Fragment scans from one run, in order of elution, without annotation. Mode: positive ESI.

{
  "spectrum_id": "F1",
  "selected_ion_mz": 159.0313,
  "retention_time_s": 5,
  "mz_values": [98.971, 54.985, 71.948, 56.963, 116.979],
  "intensity_values": [1.00, 0.11, 0.10, 0.09, 0.05]
}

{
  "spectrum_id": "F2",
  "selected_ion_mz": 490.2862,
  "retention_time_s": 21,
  "mz_values": [473.234, 314.158, 229.071, 89.055, 133.077, 103.033, 235.099, 162.005, 177.102, 169.055],
  "intensity_values": [1.00, 0.34, 0.22, 0.15, 0.13, 0.12, 0.11, 0.09, 0.08, 0.08]
}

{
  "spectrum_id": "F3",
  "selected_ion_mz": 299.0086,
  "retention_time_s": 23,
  "mz_values": [135.003, 299.011, 258.087, 217.083, 217.003, 239.000],
  "intensity_values": [1.00, 0.36, 0.10, 0.10, 0.09, 0.05]
}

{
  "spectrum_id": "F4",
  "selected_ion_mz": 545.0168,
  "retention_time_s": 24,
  "mz_values": [299.008, 545.021, 135.001, 269.003, 463.009, 463.112, 217.079, 321.006, 239.005, 433.006],
  "intensity_values": [1.00, 0.57, 0.45, 0.36, 0.26, 0.21, 0.18, 0.13, 0.11, 0.10]
}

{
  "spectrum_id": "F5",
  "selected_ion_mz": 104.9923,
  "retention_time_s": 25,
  "mz_values": [64.019, 104.995, 77.040, 95.052],
  "intensity_values": [1.00, 0.36, 0.19, 0.04]
}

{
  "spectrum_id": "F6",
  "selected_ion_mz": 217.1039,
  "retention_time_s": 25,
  "mz_values": [217.105, 135.002, 173.080, 155.071, 98.978, 83.049, 182.127, 160.071, 111.118],
  "intensity_values": [1.00, 0.26, 0.04, 0.03, 0.03, 0.02, 0.02, 0.02, 0.01]
}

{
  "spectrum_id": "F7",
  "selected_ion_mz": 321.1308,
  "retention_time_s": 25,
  "mz_values": [321.131, 239.000, 135.012, 238.946, 239.093, 239.073, 157.087, 238.850],
  "intensity_values": [1.00, 0.14, 0.02, 0.02, 0.01, 0.01, 0.01, 0.01]
}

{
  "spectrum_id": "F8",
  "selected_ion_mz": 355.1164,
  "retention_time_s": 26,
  "mz_values": [355.118, 273.171, 128.951, 257.147, 338.089, 295.109, 295.006, 175.013, 311.103, 196.870],
  "intensity_values": [1.00, 0.18, 0.14, 0.14, 0.10, 0.10, 0.07, 0.06, 0.05, 0.04]
}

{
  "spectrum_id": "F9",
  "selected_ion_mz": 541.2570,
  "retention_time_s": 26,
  "mz_values": [541.255, 303.117, 500.170, 479.037, 492.155, 218.102, 439.258],
  "intensity_values": [1.00, 0.15, 0.14, 0.14, 0.09, 0.09, 0.09]
}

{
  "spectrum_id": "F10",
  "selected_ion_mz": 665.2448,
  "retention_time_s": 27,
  "mz_values": [315.137, 333.112, 529.211, 647.241, 315.093, 648.255, 605.233, 605.254, 547.218, 511.200],
  "intensity_values": [1.00, 0.56, 0.51, 0.48, 0.45, 0.34, 0.30, 0.16, 0.16, 0.10]
}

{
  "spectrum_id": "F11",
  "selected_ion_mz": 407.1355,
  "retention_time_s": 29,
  "mz_values": [286.028, 318.051, 346.076, 258.034, 222.879, 347.024, 353.239, 347.182, 314.068, 300.853],
  "intensity_values": [1.00, 0.61, 0.34, 0.25, 0.16, 0.13, 0.10, 0.07, 0.06, 0.06]
}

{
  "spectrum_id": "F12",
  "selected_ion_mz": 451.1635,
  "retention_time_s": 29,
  "mz_values": [451.164, 433.141, 395.093, 395.115, 331.131, 175.017, 331.049, 331.114, 329.091, 434.189],
  "intensity_values": [1.00, 0.22, 0.18, 0.15, 0.12, 0.12, 0.11, 0.08, 0.08, 0.03]
}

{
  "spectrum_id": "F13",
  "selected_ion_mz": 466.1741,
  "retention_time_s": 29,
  "mz_values": [393.088, 466.178, 449.141, 368.001, 337.019, 449.166, 337.036, 405.948],
  "intensity_values": [1.00, 0.67, 0.55, 0.27, 0.25, 0.18, 0.16, 0.05]
}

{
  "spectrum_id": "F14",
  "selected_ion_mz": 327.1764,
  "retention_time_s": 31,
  "mz_values": [327.176, 152.063, 215.025, 235.075, 248.083, 264.115, 309.162, 77.042, 153.069, 233.032],
  "intensity_values": [1.00, 0.25, 0.17, 0.13, 0.11, 0.11, 0.10, 0.08, 0.07, 0.07]
}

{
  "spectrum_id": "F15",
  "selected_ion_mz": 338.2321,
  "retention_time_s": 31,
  "mz_values": [290.061, 261.148, 321.202, 321.165, 306.036, 275.218, 223.068, 320.256, 237.088, 88.111],
  "intensity_values": [1.00, 0.47, 0.33, 0.26, 0.26, 0.24, 0.16, 0.07, 0.06, 0.05]
}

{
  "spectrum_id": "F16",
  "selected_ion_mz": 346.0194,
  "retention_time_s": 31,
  "mz_values": [346.019, 302.028, 284.020, 286.003, 212.038, 194.027, 214.044, 329.002, 256.025, 99.093],
  "intensity_values": [1.00, 0.22, 0.19, 0.11, 0.10, 0.09, 0.09, 0.08, 0.08, 0.08]
}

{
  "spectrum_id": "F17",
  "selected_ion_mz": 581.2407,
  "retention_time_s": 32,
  "mz_values": [581.243, 295.109, 564.209, 522.226, 537.239, 521.242, 297.120, 437.191, 539.311, 521.287],
  "intensity_values": [1.00, 0.29, 0.26, 0.20, 0.12, 0.09, 0.08, 0.07, 0.07, 0.07]
}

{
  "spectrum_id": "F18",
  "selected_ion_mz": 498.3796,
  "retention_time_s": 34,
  "mz_values": [438.196, 481.350, 463.341, 445.327, 427.325, 311.231, 364.127, 457.156, 249.182, 399.330],
  "intensity_values": [1.00, 0.95, 0.92, 0.64, 0.52, 0.39, 0.27, 0.26, 0.21, 0.20]
}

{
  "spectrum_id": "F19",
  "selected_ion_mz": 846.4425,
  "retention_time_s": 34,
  "mz_values": [415.210, 432.237, 846.439, 119.086, 281.138, 135.080],
  "intensity_values": [1.00, 0.42, 0.14, 0.13, 0.09, 0.04]
}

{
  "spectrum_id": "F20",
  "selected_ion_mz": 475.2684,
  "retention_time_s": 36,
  "mz_values": [59.062, 120.094, 307.111, 415.230, 416.216, 59.081, 60.058, 60.066],
  "intensity_values": [1.00, 0.44, 0.31, 0.27, 0.18, 0.17, 0.10, 0.07]
}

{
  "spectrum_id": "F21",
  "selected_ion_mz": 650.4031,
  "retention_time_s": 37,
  "mz_values": [650.400, 219.174, 415.203, 432.234, 119.086, 415.220, 236.165, 281.135, 437.199, 236.103],
  "intensity_values": [1.00, 0.89, 0.44, 0.33, 0.26, 0.19, 0.15, 0.10, 0.09, 0.08]
}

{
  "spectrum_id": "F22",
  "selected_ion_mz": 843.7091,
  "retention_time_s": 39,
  "mz_values": [416.210, 415.208, 432.241, 453.167, 437.194, 433.241, 429.290, 799.453, 428.259, 281.143],
  "intensity_values": [1.00, 0.95, 0.84, 0.79, 0.46, 0.32, 0.30, 0.20, 0.15, 0.15]
}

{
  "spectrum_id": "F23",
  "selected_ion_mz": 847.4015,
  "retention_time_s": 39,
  "mz_values": [415.211, 416.215, 432.238, 433.242, 119.086, 281.138, 135.080, 120.089, 282.141],
  "intensity_values": [1.00, 0.89, 0.40, 0.37, 0.17, 0.09, 0.05, 0.04, 0.04]
}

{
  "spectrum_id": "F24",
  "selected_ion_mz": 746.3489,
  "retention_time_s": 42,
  "mz_values": [415.212, 432.238, 119.085, 281.138, 135.080],
  "intensity_values": [1.00, 0.45, 0.12, 0.06, 0.04]
}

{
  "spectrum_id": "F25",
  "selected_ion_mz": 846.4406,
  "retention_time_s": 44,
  "mz_values": [415.210, 432.237, 846.441, 119.085, 281.138],
  "intensity_values": [1.00, 0.38, 0.13, 0.12, 0.09]
}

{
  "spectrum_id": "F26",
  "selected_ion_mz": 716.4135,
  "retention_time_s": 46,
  "mz_values": [716.414, 302.213, 285.187, 415.210, 207.174, 165.165, 432.238, 189.162, 437.186, 596.178],
  "intensity_values": [1.00, 0.99, 0.48, 0.40, 0.12, 0.10, 0.10, 0.09, 0.08, 0.06]
}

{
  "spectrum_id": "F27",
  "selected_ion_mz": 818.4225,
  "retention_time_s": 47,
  "mz_values": [387.193, 415.210, 432.236, 818.425, 404.219, 331.130, 119.085],
  "intensity_values": [1.00, 0.87, 0.27, 0.23, 0.22, 0.14, 0.09]
}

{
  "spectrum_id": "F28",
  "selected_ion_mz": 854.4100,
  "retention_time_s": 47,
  "mz_values": [438.196, 439.198, 854.406, 437.192, 440.203],
  "intensity_values": [1.00, 0.94, 0.69, 0.54, 0.51]
}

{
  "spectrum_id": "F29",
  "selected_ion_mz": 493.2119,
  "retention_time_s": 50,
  "mz_values": [451.163, 493.211, 331.132, 395.100, 433.149, 377.086, 387.193, 175.014, 231.076, 339.037],
  "intensity_values": [1.00, 0.72, 0.30, 0.25, 0.19, 0.16, 0.14, 0.07, 0.05, 0.04]
}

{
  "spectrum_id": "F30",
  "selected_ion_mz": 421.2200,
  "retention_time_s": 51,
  "mz_values": [421.219, 287.147, 153.072, 258.993, 257.006, 243.132, 216.975, 275.007, 338.971, 240.985],
  "intensity_values": [1.00, 0.27, 0.13, 0.04, 0.03, 0.02, 0.02, 0.02, 0.02, 0.02]
}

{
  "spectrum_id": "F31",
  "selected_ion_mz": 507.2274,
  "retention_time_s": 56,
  "mz_values": [451.164, 451.140, 451.184, 377.087, 447.140, 395.104, 331.131, 227.128, 421.220, 339.042],
  "intensity_values": [1.00, 0.43, 0.40, 0.28, 0.24, 0.22, 0.21, 0.13, 0.12, 0.11]
}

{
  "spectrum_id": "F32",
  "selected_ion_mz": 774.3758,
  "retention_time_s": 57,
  "mz_values": [415.211, 432.240, 163.074, 343.153, 119.085, 281.138, 360.182],
  "intensity_values": [1.00, 0.39, 0.11, 0.10, 0.10, 0.09, 0.09]
}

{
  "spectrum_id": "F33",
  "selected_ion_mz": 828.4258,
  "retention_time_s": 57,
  "mz_values": [397.201, 414.230, 415.211, 432.239, 119.086, 263.127, 828.419, 281.138, 247.136, 372.312],
  "intensity_values": [1.00, 1.00, 0.58, 0.27, 0.26, 0.21, 0.08, 0.05, 0.04, 0.04]
}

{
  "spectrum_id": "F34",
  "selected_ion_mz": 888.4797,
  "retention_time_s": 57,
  "mz_values": [474.286, 439.250, 457.258, 261.111, 263.126, 415.214, 888.488, 432.240, 119.084, 397.189],
  "intensity_values": [1.00, 0.90, 0.72, 0.42, 0.41, 0.24, 0.23, 0.18, 0.15, 0.12]
}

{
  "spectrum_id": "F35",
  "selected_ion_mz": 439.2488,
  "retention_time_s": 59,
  "mz_values": [119.086, 261.114, 214.955, 133.064, 256.963, 274.966, 421.215, 305.119, 263.123, 258.965],
  "intensity_values": [1.00, 0.37, 0.25, 0.18, 0.16, 0.13, 0.12, 0.10, 0.10, 0.10]
}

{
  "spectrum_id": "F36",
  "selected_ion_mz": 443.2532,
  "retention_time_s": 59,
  "mz_values": [59.063, 357.009, 398.216, 262.900, 119.096, 130.934, 172.936, 147.112, 296.979],
  "intensity_values": [1.00, 0.56, 0.48, 0.44, 0.39, 0.20, 0.16, 0.11, 0.10]
}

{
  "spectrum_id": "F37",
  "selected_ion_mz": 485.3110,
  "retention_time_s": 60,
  "mz_values": [485.313, 432.349, 403.359, 404.367, 450.363, 468.382, 88.112, 432.375, 413.340, 431.344],
  "intensity_values": [1.00, 0.46, 0.38, 0.34, 0.29, 0.28, 0.20, 0.13, 0.12, 0.11]
}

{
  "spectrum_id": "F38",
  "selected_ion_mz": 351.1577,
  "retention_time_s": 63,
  "mz_values": [277.087, 193.064, 231.079, 259.074, 351.156, 133.029, 249.097, 233.063, 234.072, 159.118],
  "intensity_values": [1.00, 0.93, 0.43, 0.34, 0.25, 0.24, 0.23, 0.17, 0.14, 0.09]
}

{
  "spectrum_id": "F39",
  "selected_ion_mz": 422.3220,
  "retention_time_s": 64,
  "mz_values": [422.326, 349.099, 405.159, 293.035, 175.016, 85.030, 363.251, 387.287, 405.286, 387.303],
  "intensity_values": [1.00, 0.44, 0.43, 0.06, 0.06, 0.05, 0.04, 0.04, 0.03, 0.03]
}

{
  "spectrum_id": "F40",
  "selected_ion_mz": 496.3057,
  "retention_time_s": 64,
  "mz_values": [496.308, 263.130, 100.112, 184.070, 397.203, 184.080, 423.086, 111.049, 283.170, 433.365],
  "intensity_values": [1.00, 0.25, 0.11, 0.11, 0.10, 0.08, 0.05, 0.04, 0.04, 0.04]
}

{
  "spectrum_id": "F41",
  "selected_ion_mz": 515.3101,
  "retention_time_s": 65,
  "mz_values": [515.312, 59.063, 100.112, 119.087, 415.215, 471.172, 219.112, 214.956, 120.091, 416.216],
  "intensity_values": [1.00, 0.15, 0.05, 0.04, 0.03, 0.03, 0.02, 0.01, 0.01, 0.01]
}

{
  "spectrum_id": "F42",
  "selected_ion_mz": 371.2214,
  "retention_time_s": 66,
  "mz_values": [315.134, 59.061, 157.096, 175.014, 185.133, 280.104, 133.064, 259.109, 129.060],
  "intensity_values": [1.00, 0.76, 0.59, 0.47, 0.44, 0.40, 0.21, 0.19, 0.13]
}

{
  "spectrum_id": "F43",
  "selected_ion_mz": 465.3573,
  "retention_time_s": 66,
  "mz_values": [465.364, 401.347, 429.342, 405.225, 448.340, 447.338, 397.201, 405.167, 419.356, 365.267],
  "intensity_values": [1.00, 0.98, 0.85, 0.60, 0.56, 0.52, 0.45, 0.34, 0.31, 0.29]
}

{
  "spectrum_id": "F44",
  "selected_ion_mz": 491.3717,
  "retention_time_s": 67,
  "mz_values": [491.378, 473.369, 473.335, 437.338, 371.216, 387.261, 281.233, 405.279, 403.352, 473.391],
  "intensity_values": [1.00, 0.27, 0.26, 0.17, 0.13, 0.11, 0.09, 0.08, 0.08, 0.06]
}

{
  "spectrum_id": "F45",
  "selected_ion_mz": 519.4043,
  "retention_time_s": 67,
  "mz_values": [184.073, 519.400, 416.218, 501.307, 185.081, 501.390, 104.105, 323.271, 119.086, 501.339],
  "intensity_values": [1.00, 0.60, 0.46, 0.45, 0.25, 0.23, 0.21, 0.20, 0.19, 0.12]
}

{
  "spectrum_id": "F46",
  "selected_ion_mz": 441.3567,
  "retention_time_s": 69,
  "mz_values": [119.087, 290.143, 214.951, 133.066, 424.346, 134.067, 273.150, 405.331, 278.962, 289.150],
  "intensity_values": [1.00, 0.82, 0.79, 0.76, 0.56, 0.56, 0.50, 0.49, 0.45, 0.41]
}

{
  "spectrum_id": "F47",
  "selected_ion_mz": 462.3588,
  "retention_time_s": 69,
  "mz_values": [341.015, 462.363, 223.168, 445.323, 427.327, 402.210, 421.187, 157.109, 187.146, 163.146],
  "intensity_values": [1.00, 0.88, 0.85, 0.79, 0.74, 0.57, 0.44, 0.36, 0.29, 0.27]
}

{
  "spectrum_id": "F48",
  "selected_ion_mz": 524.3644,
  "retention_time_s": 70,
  "mz_values": [524.357, 515.854, 451.169, 395.098, 451.159, 89.060, 291.232, 247.202, 330.734, 185.077],
  "intensity_values": [1.00, 0.51, 0.38, 0.30, 0.22, 0.16, 0.15, 0.14, 0.09, 0.09]
}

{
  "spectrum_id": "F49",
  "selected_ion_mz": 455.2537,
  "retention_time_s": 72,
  "mz_values": [59.063, 455.255, 419.343],
  "intensity_values": [1.00, 0.65, 0.09]
}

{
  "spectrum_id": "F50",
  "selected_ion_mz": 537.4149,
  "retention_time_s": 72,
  "mz_values": [537.408, 502.398, 519.398, 501.403, 466.379, 520.394, 397.214, 282.059, 520.418, 389.335],
  "intensity_values": [1.00, 0.57, 0.49, 0.25, 0.16, 0.14, 0.12, 0.11, 0.10, 0.10]
}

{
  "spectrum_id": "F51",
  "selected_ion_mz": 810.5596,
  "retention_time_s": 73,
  "mz_values": [810.554, 397.200, 793.528, 263.127, 414.226, 291.232],
  "intensity_values": [1.00, 0.62, 0.10, 0.07, 0.03, 0.02]
}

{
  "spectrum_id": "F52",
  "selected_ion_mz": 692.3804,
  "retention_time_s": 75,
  "mz_values": [279.159, 397.201, 149.023, 205.087, 263.127, 119.085, 279.090, 414.236],
  "intensity_values": [1.00, 0.97, 0.34, 0.27, 0.16, 0.05, 0.05, 0.05]
}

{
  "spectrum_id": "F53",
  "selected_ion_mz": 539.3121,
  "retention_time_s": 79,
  "mz_values": [539.313, 455.183, 502.336, 184.074, 104.106, 537.567, 319.191, 337.268, 503.401, 502.268],
  "intensity_values": [1.00, 0.13, 0.11, 0.09, 0.05, 0.05, 0.05, 0.05, 0.04, 0.03]
}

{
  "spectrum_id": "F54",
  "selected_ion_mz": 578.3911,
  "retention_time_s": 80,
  "mz_values": [520.337, 184.073, 578.398, 502.327],
  "intensity_values": [1.00, 0.13, 0.10, 0.06]
}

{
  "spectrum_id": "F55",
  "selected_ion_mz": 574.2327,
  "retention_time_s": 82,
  "mz_values": [574.232, 368.065, 176.008, 204.040, 184.072, 353.191, 135.019, 150.032, 186.074, 147.030],
  "intensity_values": [1.00, 0.26, 0.15, 0.12, 0.10, 0.03, 0.02, 0.02, 0.02, 0.01]
}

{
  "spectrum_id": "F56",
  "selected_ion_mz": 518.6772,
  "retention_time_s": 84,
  "mz_values": [459.249, 313.276, 146.982, 184.075, 455.185],
  "intensity_values": [1.00, 0.38, 0.25, 0.05, 0.05]
}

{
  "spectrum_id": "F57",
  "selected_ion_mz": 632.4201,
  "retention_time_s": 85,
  "mz_values": [184.075, 572.321, 518.282, 574.232, 59.066, 104.111, 181.028, 615.416, 572.250, 545.342],
  "intensity_values": [1.00, 0.68, 0.37, 0.32, 0.30, 0.29, 0.22, 0.20, 0.19, 0.19]
}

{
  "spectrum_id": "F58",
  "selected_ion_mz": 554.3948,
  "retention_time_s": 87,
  "mz_values": [496.340, 184.074, 537.412, 519.402, 413.267, 501.386, 478.339],
  "intensity_values": [1.00, 0.50, 0.16, 0.16, 0.14, 0.06, 0.05]
}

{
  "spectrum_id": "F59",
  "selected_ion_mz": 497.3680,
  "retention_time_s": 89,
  "mz_values": [184.073, 185.076, 479.333, 125.000],
  "intensity_values": [1.00, 0.28, 0.08, 0.05]
}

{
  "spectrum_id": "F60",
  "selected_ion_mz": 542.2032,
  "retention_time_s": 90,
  "mz_values": [542.201, 483.248, 486.144, 223.049, 146.979, 279.112, 335.174, 104.110, 354.049, 430.075],
  "intensity_values": [1.00, 0.51, 0.26, 0.15, 0.11, 0.08, 0.08, 0.04, 0.04, 0.02]
}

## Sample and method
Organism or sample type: Homo sapiens
Time: visit 4
Material: plasma
Clinical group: metabolic syndrome
Data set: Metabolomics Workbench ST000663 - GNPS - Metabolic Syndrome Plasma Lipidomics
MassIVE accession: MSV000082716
